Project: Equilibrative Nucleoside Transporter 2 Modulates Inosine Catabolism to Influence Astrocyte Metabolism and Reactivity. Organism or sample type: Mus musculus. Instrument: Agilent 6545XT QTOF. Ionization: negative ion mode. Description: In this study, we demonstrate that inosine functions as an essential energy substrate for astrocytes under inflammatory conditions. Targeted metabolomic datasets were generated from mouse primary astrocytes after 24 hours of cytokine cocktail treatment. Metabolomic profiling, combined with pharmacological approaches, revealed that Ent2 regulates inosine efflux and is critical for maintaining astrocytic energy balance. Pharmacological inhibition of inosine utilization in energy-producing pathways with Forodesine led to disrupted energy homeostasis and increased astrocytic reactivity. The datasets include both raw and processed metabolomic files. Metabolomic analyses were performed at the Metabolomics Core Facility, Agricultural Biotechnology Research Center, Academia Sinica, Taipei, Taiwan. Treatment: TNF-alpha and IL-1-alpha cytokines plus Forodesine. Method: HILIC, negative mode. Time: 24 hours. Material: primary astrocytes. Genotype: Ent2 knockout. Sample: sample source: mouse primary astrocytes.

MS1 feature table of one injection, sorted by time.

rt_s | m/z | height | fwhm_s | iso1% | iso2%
586 | 66.0 | 3.7e2 | 17 | - | -
587 | 199.0 | 3.0e2 | 5 | - | -
588 | 347.1 | 2.9e2 | 4 | - | -
589 | 120.0 | 3.2e2 | 10 | - | -
591 | 463.1 | 3.3e2 | 14 | - | -
594 | 233.0 | 3.4e2 | 13 | - | -
594 | 467.1 | 2.9e2 | 11 | - | -
594 | 80.9 | 2.7e2 | 4 | - | -
596 | 544.4 | 2.6e2 | 3 | - | -
600 | 120.0 | 3.5e2 | 3 | - | -
601 | 221.0 | 2.4e2 | 3 | - | -
602 | 80.9 | 2.8e2 | 5 | - | -
603 | 120.0 | 3.0e2 | 3 | - | -
604 | 489.7 | 2.8e2 | 3 | - | -
606 | 120.0 | 3.7e2 | 9 | - | -
607 | 344.0 | 3.3e2 | 8 | - | -
607 | 478.1 | 3.2e2 | 4 | - | -
608 | 456.2 | 2.9e2 | 5 | - | -
609 | 468.7 | 3.0e2 | 4 | - | -
609 | 199.0 | 3.0e2 | 7 | - | -
611 | 62.0 | 3.5e2 | 19 | - | -
611 | 467.1 | 3.3e2 | 13 | - | -
611 | 396.9 | 3.4e2 | 22 | - | -
616 | 463.0 | 3.5e2 | 14 | - | -
618 | 544.4 | 2.8e2 | 4 | - | -
618 | 301.0 | 2.7e2 | 4 | - | -
619 | 199.0 | 3.5e2 | 17 | - | -
619 | 478.1 | 3.0e2 | 2 | - | -
619 | 233.0 | 3.3e2 | 7 | - | -
623 | 97.0 | 2.8e2 | 5 | - | -
626 | 233.0 | 3.5e2 | 4 | - | -
626 | 456.1 | 2.6e2 | 4 | - | -
627 | 617.1 | 3.1e2 | 7 | - | -
627 | 237.6 | 2.6e2 | 7 | - | -
628 | 467.0 | 3.5e2 | 8 | - | -
629 | 83.0 | 2.7e2 | 4 | - | -
629 | 97.0 | 3.1e2 | 9 | - | -
630 | 372.1 | 3.7e2 | 49 | - | -
630 | 373.1 | 2.4e2 | 7 | - | -
631 | 489.7 | 2.5e2 | 4 | - | -
632 | 468.7 | 3.5e2 | 9 | - | -
632 | 544.4 | 3.4e2 | 27 | - | -
634 | 120.0 | 3.3e2 | 6 | - | -
635 | 489.7 | 2.9e2 | 3 | - | -
636 | 208.0 | 2.8e2 | 7 | - | -
636 | 456.1 | 3.4e2 | 4 | - | -
636 | 62.0 | 3.3e2 | 13 | - | -
637 | 199.0 | 2.9e2 | 5 | - | -
638 | 469.4 | 2.7e2 | 4 | - | -
638 | 116.9 | 2.6e2 | 4 | - | -
639 | 120.0 | 3.7e2 | 4 | - | -
639 | 489.1 | 3.2e2 | 11 | - | -
639 | 471.4 | 3.0e2 | 4 | - | -
641 | 344.0 | 3.1e2 | 7 | - | -
641 | 381.7 | 3.1e2 | 12 | - | -
642 | 97.0 | 2.8e2 | 6 | - | -
643 | 120.0 | 3.5e2 | 5 | - | -
644 | 404.1 | 3.3e2 | 4 | - | -
645 | 199.0 | 2.4e2 | 4 | - | -
646 | 471.4 | 2.7e2 | 3 | - | -
647 | 80.9 | 2.9e2 | 10 | - | -
648 | 281.5 | 2.9e2 | 4 | - | -
650 | 489.7 | 3.7e2 | 13 | - | -
651 | 466.8 | 3.6e2 | 8 | - | -
651 | 467.3 | 3.0e2 | 5 | - | -
651 | 456.1 | 3.4e2 | 8 | - | -
652 | 221.0 | 2.6e2 | 5 | - | -
653 | 608.1 | 3.1e2 | 16 | - | -
654 | 62.0 | 3.7e2 | 11 | - | -
654 | 237.6 | 2.9e2 | 9 | - | -
654 | 382.1 | 2.7e2 | 4 | - | -
654 | 97.0 | 3.8e2 | 6 | - | -
654 | 344.0 | 3.6e2 | 14 | - | -
654 | 137.9 | 3.2e2 | 5 | - | -
655 | 544.4 | 3.6e2 | 4 | - | -
655 | 550.4 | 3.4e2 | 8 | - | -
655 | 301.0 | 3.6e2 | 7 | - | -
656 | 85.0 | 3.7e2 | 6 | - | -
658 | 347.1 | 2.9e2 | 4 | - | -
658 | 120.0 | 3.8e2 | 3 | - | -
658 | 550.1 | 3.1e2 | 2 | - | -
659 | 445.1 | 2.6e2 | 3 | - | -
659 | 623.1 | 2.6e2 | 4 | - | -
661 | 116.9 | 2.5e2 | 5 | - | -
661 | 301.0 | 2.5e2 | 3 | - | -
662 | 467.3 | 3.7e2 | 4 | - | -
662 | 281.5 | 3.4e2 | 9 | - | -
662 | 373.1 | 3.2e2 | 6 | - | -
663 | 97.0 | 3.4e2 | 4 | - | -
663 | 462.6 | 3.3e2 | 8 | - | -
663 | 550.4 | 3.1e2 | 5 | - | -
664 | 477.4 | 3.2e2 | 3 | - | -
664 | 221.0 | 2.9e2 | 8 | - | -
665 | 120.0 | 3.8e2 | 3 | - | -
666 | 199.0 | 3.0e2 | 17 | - | -
666 | 469.4 | 2.7e2 | 4 | - | -
670 | 337.9 | 2.5e2 | 4 | - | -
674 | 237.6 | 3.1e2 | 3 | - | -
675 | 434.1 | 3.1e2 | 4 | - | -
675 | 463.4 | 2.9e2 | 6 | - | -
